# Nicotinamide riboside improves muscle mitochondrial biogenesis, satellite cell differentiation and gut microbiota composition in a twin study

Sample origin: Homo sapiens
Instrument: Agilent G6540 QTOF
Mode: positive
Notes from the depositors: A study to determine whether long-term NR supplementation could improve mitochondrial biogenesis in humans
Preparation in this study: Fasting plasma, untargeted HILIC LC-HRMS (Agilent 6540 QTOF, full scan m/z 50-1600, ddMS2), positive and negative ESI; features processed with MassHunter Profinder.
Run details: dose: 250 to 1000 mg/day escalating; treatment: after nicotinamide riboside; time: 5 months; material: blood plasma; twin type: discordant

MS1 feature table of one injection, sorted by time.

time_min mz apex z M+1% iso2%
6.46 1404.013 8.1e2 1 109 -
6.46 247.093 6.5e2 - - -
6.46 1381.029 6.3e2 - - -
6.46 1237.999 4.6e2 - - -
6.47 715.007 2.3e3 1 30 -
6.47 1091.950 1.6e3 1 84 35
6.47 302.020 1.0e3 - - -
6.47 1090.952 7.7e2 - - -
6.47 876.513 4.3e2 - - -
6.47 1394.033 4.0e2 - - -
6.48 199.130 7.7e2 - - -
6.48 225.132 6.6e2 - - -
6.48 180.087 5.5e2 - - -
6.48 675.678 4.7e2 - - -
6.48 1249.486 4.4e2 2 79 -
6.48 689.020 4.3e2 - - -
6.49 714.002 2.1e3 - - -
6.49 487.948 1.3e3 - - -
6.49 786.958 8.3e2 - - -
6.49 1058.007 7.4e2 - - -
6.49 201.088 6.6e2 - - -
6.49 785.950 5.2e2 - - -
6.49 1081.987 4.6e2 - - -
6.50 787.952 7.4e2 - - -
6.50 729.970 5.2e2 - - -
6.50 1113.932 4.8e2 - - -
6.50 1089.949 4.7e2 - - -
6.50 1057.001 4.3e2 - - -
6.50 322.284 4.3e2 - - -
6.50 712.010 4.2e2 - - -
6.50 468.090 3.9e2 - - -
6.51 276.197 6.7e2 - - -
6.51 1080.987 4.1e2 - - -
6.51 527.963 3.8e2 - - -
6.52 367.992 1.7e3 - - -
6.52 712.999 9.7e2 - - -
6.52 232.015 9.1e2 - - -
6.52 157.061 7.7e2 - - -
6.52 152.118 6.3e2 - - -
6.52 142.097 5.5e2 - - -
6.52 707.485 4.9e2 - - -
6.52 808.932 4.2e2 - - -
6.53 735.984 6.1e2 - - -
6.53 358.092 3.8e2 - - -
6.54 113.070 2.2e3 - - -
6.54 70.065 1.1e3 - - -
6.54 370.001 6.1e2 - - -
6.54 358.368 4.8e2 - - -
6.54 382.989 4.6e2 - - -
6.54 1082.992 4.2e2 1 54 -
6.54 133.096 4.0e2 - - -
6.55 198.085 1.9e3 - - -
6.55 521.104 1.9e3 - - -
6.55 544.093 9.9e2 - - -
6.55 868.118 9.1e2 - - -
6.55 115.086 7.9e2 - - -
6.55 336.318 6.9e2 - - -
6.55 543.085 6.2e2 - - -
6.56 219.098 2.2e3 - - -
6.56 435.323 5.4e2 - - -
6.56 229.118 5.1e2 - - -
6.56 488.947 4.7e2 - - -
6.56 165.111 4.4e2 - - -
6.57 628.498 4.6e2 - - -
6.57 181.169 4.4e2 - - -
6.57 384.401 4.0e2 - - -
6.57 675.672 3.9e2 - - -
6.57 383.981 3.8e2 - - -
6.58 227.174 1.1e3 - - -
6.58 208.134 9.3e2 - - -
6.58 436.341 7.9e2 - - -
6.58 217.119 6.3e2 - - -
6.58 164.092 6.0e2 - - -
6.58 390.980 5.9e2 - - -
6.58 116.070 5.8e2 - - -
6.58 239.150 4.3e2 - - -
6.58 497.425 4.3e2 - - -
6.58 437.344 4.1e2 - - -
6.59 195.185 6.5e2 - - -
6.59 261.110 6.4e2 - - -
6.59 389.973 4.7e2 - - -
6.59 794.649 4.6e2 - - -
6.60 146.080 4.7e2 - - -
6.61 139.123 8.9e2 - - -
6.62 435.317 7.3e2 - - -
6.62 149.023 6.5e2 - - -
6.62 150.111 4.2e2 - - -
6.63 276.196 9.1e2 - - -
6.63 322.285 3.9e2 - - -
6.64 223.989 6.6e2 - - -
6.64 453.397 6.4e2 - - -
6.64 746.958 6.0e2 1 71 -
6.64 565.568 5.2e2 - - -
6.64 316.320 5.1e2 - - -
6.64 728.977 4.2e2 - - -
6.64 172.956 4.1e2 - - -
6.65 726.982 5.9e2 - - -
6.65 513.419 5.1e2 - - -
6.65 226.182 5.1e2 - - -
6.66 428.382 4.7e2 - - -
6.66 229.194 4.6e2 - - -
6.67 419.998 2.2e3 - - -
6.67 244.191 1.1e3 - - -
6.67 392.288 1.0e3 - - -
6.67 285.298 4.4e2 - - -
6.68 408.368 1.0e3 - - -
6.68 336.323 7.4e2 - - -
6.68 168.123 6.6e2 - - -
6.69 398.977 1.1e3 - - -
6.69 308.293 7.8e2 - - -
6.69 395.997 7.6e2 - - -
6.69 741.000 6.0e2 - - -
6.69 534.951 4.1e2 - - -
6.69 145.076 3.9e2 - - -
6.70 724.982 8.8e2 - - -
6.70 664.456 7.8e2 - - -
6.70 317.055 5.4e2 - - -
6.70 399.993 5.2e2 - - -
6.70 214.182 4.6e2 - - -
6.71 423.999 9.9e2 - - -
6.71 239.147 5.0e2 - - -
6.71 414.945 4.9e2 - - -
6.71 156.113 4.2e2 - - -
6.72 421.000 8.0e2 - - -
6.72 402.982 7.0e2 - - -
6.72 146.081 6.0e2 - - -
6.72 644.497 5.9e2 - - -
6.72 312.325 5.6e2 - - -
6.72 203.062 4.0e2 - - -
6.73 105.954 1.3e3 - - -
6.73 422.001 1.1e3 - - -
6.73 425.366 4.9e2 - - -
6.73 171.076 4.1e2 - - -
6.73 426.979 3.9e2 - - -
6.74 189.087 1.1e3 - - -
6.74 595.047 7.4e2 - - -
6.74 563.091 6.1e2 - - -
6.74 708.507 5.4e2 - - -
6.74 599.048 4.5e2 - - -
6.75 780.635 1.0e3 - - -
6.75 424.976 9.2e2 - - -
6.75 596.047 4.9e2 - - -
6.75 155.117 4.7e2 - - -
6.76 226.180 4.2e2 - - -
6.77 123.054 4.2e2 - - -
6.77 282.278 4.1e2 - - -
6.78 428.337 6.6e2 - - -
6.78 210.160 4.2e2 - - -
6.79 131.161 4.1e2 - - -
6.80 185.056 7.7e2 - - -
6.80 527.436 6.2e2 - - -
6.80 251.185 5.2e2 - - -
6.80 658.511 4.4e2 - - -
6.80 437.345 3.8e2 - - -
6.81 308.294 6.9e2 - - -
6.82 336.320 6.3e2 - - -
6.82 199.130 5.5e2 - - -
6.82 114.055 5.3e2 - - -
6.82 425.370 4.9e2 - - -
6.82 182.961 4.4e2 - - -
6.82 358.093 4.1e2 - - -
6.82 420.958 4.1e2 - - -
6.83 243.288 5.2e2 - - -
6.83 239.152 4.4e2 - - -
6.83 513.417 4.2e2 - - -
6.84 219.098 8.5e2 - - -
6.84 600.471 5.6e2 - - -
6.84 128.082 4.7e2 - - -
6.84 213.197 4.3e2 - - -
6.84 124.039 3.9e2 - - -
6.84 279.160 3.9e2 - - -
6.85 300.200 5.6e2 - - -
6.85 203.065 4.7e2 - - -
6.87 205.084 7.9e2 - - -
6.87 142.097 5.3e2 - - -
6.88 357.249 5.4e2 - - -
6.88 137.071 4.9e2 - - -
6.89 485.994 1.1e3 - - -
6.89 490.949 6.1e2 - - -
6.89 231.061 5.4e2 - - -
6.89 146.079 4.7e2 - - -
6.90 208.132 6.6e2 - - -
6.90 472.966 4.6e2 - - -
6.90 391.339 4.0e2 - - -
6.91 663.454 1.5e3 - - -
6.91 468.967 1.1e3 1 49 -
6.91 64.016 9.5e2 - - -
6.91 266.221 5.9e2 - - -
6.91 453.396 4.9e2 - - -
6.91 123.056 3.9e2 - - -
6.91 489.993 3.9e2 - - -
6.92 436.342 1.1e3 - - -
6.92 380.337 9.2e2 - - -
6.92 237.233 6.5e2 - - -
6.92 166.122 4.5e2 - - -
6.92 242.218 4.2e2 - - -
6.93 336.316 7.7e2 - - -
6.93 675.674 6.2e2 - - -
6.93 469.394 4.2e2 - - -
6.94 282.278 4.5e2 - - -
